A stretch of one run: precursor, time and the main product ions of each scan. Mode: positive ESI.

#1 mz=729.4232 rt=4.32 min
{"masses": [729.423],
 "heights": [100]}

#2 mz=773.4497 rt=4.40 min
{"masses": [773.450],
 "heights": [100]}

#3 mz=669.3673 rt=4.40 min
{"masses": [669.366,597.345,611.323,598.348],
 "heights": [100,37,7,3]}

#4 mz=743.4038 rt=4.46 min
{"masses": [743.403,86.096,120.080,129.101,133.086,274.180],
 "heights": [100,1,1,1,1,1]}

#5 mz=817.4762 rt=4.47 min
{"masses": [817.476],
 "heights": [100]}

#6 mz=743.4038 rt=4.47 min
{"masses": [685.397,743.403,686.400,641.372],
 "heights": [100,79,10,4]}

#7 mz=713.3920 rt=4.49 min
{"masses": [713.392,641.372,655.350,642.375],
 "heights": [100,38,4,3]}

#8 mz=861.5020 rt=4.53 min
{"masses": [861.502,859.466,133.085],
 "heights": [100,1,1]}

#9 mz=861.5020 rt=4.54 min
{"masses": [861.502],
 "heights": [100]}

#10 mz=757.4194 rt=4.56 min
{"masses": [757.419,685.398,699.377,686.401,641.371,755.405,623.363],
 "heights": [100,36,3,3,2,2,1]}

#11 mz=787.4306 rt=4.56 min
{"masses": [787.433,729.424,730.428,685.398,686.401],
 "heights": [100,80,6,5,2]}

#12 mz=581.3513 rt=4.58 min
{"masses": [581.351,566.153,462.150,548.142,523.309],
 "heights": [100,11,2,2,1]}

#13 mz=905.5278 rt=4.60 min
{"masses": [905.529,243.086,133.085,89.060,86.096],
 "heights": [100,1,1,1,1]}

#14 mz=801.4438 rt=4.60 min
{"masses": [801.446,799.430,133.086,86.096,282.278],
 "heights": [100,2,1,1,1]}

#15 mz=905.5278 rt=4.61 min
{"masses": [905.529],
 "heights": [100]}

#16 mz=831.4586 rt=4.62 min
{"masses": [831.456,326.171,86.096,228.232,133.086,213.087,123.080,272.087,89.059,282.281,491.248,343.124,120.081,298.175],
 "heights": [100,1,1,1,1,1,1,1,1,1,1,1,1,1]}

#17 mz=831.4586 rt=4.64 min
{"masses": [831.462,773.450,729.424,730.427,774.453,829.448],
 "heights": [100,69,11,4,4,3]}

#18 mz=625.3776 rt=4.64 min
{"masses": [625.377,545.358,579.335],
 "heights": [100,1,1]}

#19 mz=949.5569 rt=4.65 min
{"masses": [949.555,133.086,89.059,243.085,120.080,86.096],
 "heights": [100,1,1,1,1,1]}

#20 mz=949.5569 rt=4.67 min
{"masses": [949.556],
 "heights": [100]}

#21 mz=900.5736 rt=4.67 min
{"masses": [729.423,883.436,711.413,881.458,854.516,855.456,882.493,881.306,597.341,853.504,641.372,898.481,880.415,839.444],
 "heights": [100,18,17,10,7,6,6,6,6,5,4,4,4,3]}

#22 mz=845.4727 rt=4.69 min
{"masses": [845.471,773.451,843.457,729.424,774.454,787.430,711.413,800.434,801.440,730.428],
 "heights": [100,22,4,3,2,2,1,1,1,1]}

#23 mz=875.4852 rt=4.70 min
{"masses": [875.490,817.476,773.450,774.453,873.471,755.439,815.439],
 "heights": [100,68,20,7,4,3,2]}

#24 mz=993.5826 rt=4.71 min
{"masses": [993.581,133.086,991.538,89.059,158.190,86.096,243.086],
 "heights": [100,2,1,1,1,1,1]}

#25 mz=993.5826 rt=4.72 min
{"masses": [993.581],
 "heights": [100]}

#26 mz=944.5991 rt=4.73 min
{"masses": [773.450,755.440,927.468,899.477,925.523,897.535,685.397,641.374,926.522,925.320,898.510,900.471,942.486,774.454,924.461],
 "heights": [100,18,16,11,11,6,6,6,5,5,4,4,4,4,3]}

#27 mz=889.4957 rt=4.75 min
{"masses": [889.497,817.476,887.483,773.450,818.480,755.439,831.458,844.459,845.467,774.453,756.445],
 "heights": [100,20,4,3,2,2,1,1,1,1,1]}

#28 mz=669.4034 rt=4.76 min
{"masses": [669.403,667.388],
 "heights": [100,1]}

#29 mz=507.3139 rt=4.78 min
{"masses": [507.314,449.271],
 "heights": [100,1]}

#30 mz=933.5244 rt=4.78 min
{"masses": [933.523,861.503,888.486,931.510,889.489,817.476,862.506,799.467,875.487,818.480,843.496,890.498,845.474],
 "heights": [100,14,7,4,4,2,1,1,1,1,1,1,1]}

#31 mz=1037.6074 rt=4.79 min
{"masses": [1037.607,133.087,89.060,243.087,135.880,965.705,129.103,86.097,479.386],
 "heights": [100,2,1,1,1,1,1,1,1]}

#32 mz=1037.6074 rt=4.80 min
{"masses": [1037.607],
 "heights": [100]}

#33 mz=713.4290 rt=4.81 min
{"masses": [713.429,711.415],
 "heights": [100,1]}

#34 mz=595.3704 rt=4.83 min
{"masses": [595.367,593.328],
 "heights": [100,11]}

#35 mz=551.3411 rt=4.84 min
{"masses": [551.341,518.347,493.301],
 "heights": [100,1,1]}

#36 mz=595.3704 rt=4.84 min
{"masses": [595.367,593.353,465.266,535.309,537.325,466.270,575.355,447.262],
 "heights": [100,6,3,2,1,1,1,1]}

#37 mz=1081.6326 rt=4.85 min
{"masses": [1081.633,133.085,614.290,243.085,426.814,86.096,476.818,473.017,263.136,297.014,95.049,992.120,265.152,242.936,102.010,73.910,209.190,117.903],
 "heights": [100,2,1,1,1,1,1,1,1,1,1,1,1,1,1,1,1,1]}

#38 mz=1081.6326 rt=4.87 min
{"masses": [1081.635],
 "heights": [100]}

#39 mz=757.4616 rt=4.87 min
{"masses": [757.455,755.437,741.437,711.412,739.433,685.399,641.371],
 "heights": [100,2,1,1,1,1,1]}

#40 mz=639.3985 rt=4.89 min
{"masses": [639.393,637.342,637.264],
 "heights": [100,18,1]}

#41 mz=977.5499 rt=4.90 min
{"masses": [977.549,905.528,975.534,861.502,843.492,932.508,933.521,862.507,919.511],
 "heights": [100,15,8,3,2,1,1,1,1]}

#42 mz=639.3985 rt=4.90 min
{"masses": [639.392,637.379,579.335,509.293,580.338,510.299,491.279,619.277],
 "heights": [100,7,6,3,2,1,1,1]}

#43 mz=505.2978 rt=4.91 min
{"masses": [505.299,463.316,167.093,264.195,474.219,123.080],
 "heights": [100,1,1,1,1,1]}

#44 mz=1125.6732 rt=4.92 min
{"masses": [1125.660,1123.595,243.086,788.856,133.086,249.137,578.639,235.080,778.263,976.287,220.172,1052.149,149.908,230.780,74.874,104.097,77.090,75.950,89.059,101.883],
 "heights": [100,3,3,2,2,2,1,1,1,1,1,1,1,1,1,1,1,1,1,1]}

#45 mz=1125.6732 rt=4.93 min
{"masses": [1125.659],
 "heights": [100]}

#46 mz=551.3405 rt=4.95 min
{"masses": [551.340,549.328],
 "heights": [100,46]}

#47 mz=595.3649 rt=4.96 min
{"masses": [595.366],
 "heights": [100]}

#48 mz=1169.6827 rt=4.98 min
{"masses": [1169.686,494.541,1073.472,119.023,652.955,839.361,1068.082,233.859,883.992,345.186,86.097,939.885,111.932,1167.593,454.140,993.819,122.864,164.945,615.960,369.083,339.254,292.283,147.931,266.821,157.111,89.060],
 "heights": [100,3,3,3,3,3,3,3,3,3,3,3,3,3,3,3,3,3,3,3,3,3,3,3,2,2]}

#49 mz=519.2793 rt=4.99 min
{"masses": [519.273,447.256,475.251,431.225],
 "heights": [100,18,3,3]}

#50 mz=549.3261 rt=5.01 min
{"masses": [549.324,547.257],
 "heights": [100,3]}

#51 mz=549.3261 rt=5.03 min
{"masses": [549.324,475.291,375.200,547.282,491.284,493.298,417.246,393.208],
 "heights": [100,1,1,1,1,1,1,1]}

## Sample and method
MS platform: LTQ Orbitrap Elite
Method: HCD 25 fragmentation
Run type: blank
Study: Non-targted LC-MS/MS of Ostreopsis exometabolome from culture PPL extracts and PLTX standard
